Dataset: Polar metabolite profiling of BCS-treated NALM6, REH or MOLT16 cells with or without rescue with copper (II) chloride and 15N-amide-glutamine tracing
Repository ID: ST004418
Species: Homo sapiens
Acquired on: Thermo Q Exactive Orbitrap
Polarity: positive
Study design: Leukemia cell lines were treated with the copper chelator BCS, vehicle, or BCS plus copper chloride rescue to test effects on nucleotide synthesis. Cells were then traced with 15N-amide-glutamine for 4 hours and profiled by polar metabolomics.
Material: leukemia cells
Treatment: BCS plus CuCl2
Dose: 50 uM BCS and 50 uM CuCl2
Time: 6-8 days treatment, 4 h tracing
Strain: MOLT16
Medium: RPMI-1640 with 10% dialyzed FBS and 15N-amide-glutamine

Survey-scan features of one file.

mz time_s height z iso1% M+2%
495.110 702 1.5e5 - - -
274.103 702 1.5e5 - - -
407.092 702 1.4e5 - - -
178.071 702 1.2e5 - - -
149.064 702 1.1e5 - - -
258.109 702 1.1e5 - - -
513.120 702 1.1e5 - - -
183.040 702 1.0e5 - - -
258.079 702 9.8e4 - - -
214.071 702 9.0e4 - - -
267.118 702 8.7e4 - - -
173.056 702 8.1e4 - - -
346.087 704 4.1e5 - - -
336.092 704 2.5e5 - - -
144.029 704 1.5e5 - - -
746.097 704 1.5e5 - - -
434.092 704 1.4e5 - - -
275.051 704 1.4e5 - - -
248.076 704 1.3e5 - - -
230.049 704 1.2e5 - - -
232.064 704 1.1e5 - - -
370.097 704 1.0e5 - - -
410.091 704 1.0e5 - - -
327.102 704 8.4e4 - - -
194.066 704 8.1e4 - - -
278.086 705 8.2e5 1 12 -
147.029 705 7.6e5 - - -
189.051 705 6.9e5 - - -
226.056 705 5.5e5 - - -
207.061 705 4.9e5 - - -
386.080 705 4.2e5 - - -
162.040 705 2.8e5 - - -
740.008 705 2.8e5 1 25 -
129.018 705 2.3e5 - - -
274.066 705 2.0e5 - - -
444.078 705 1.7e5 - - -
289.055 705 1.6e5 - - -
310.076 705 1.6e5 - - -
292.066 705 1.6e5 - - -
459.088 705 1.6e5 - - -
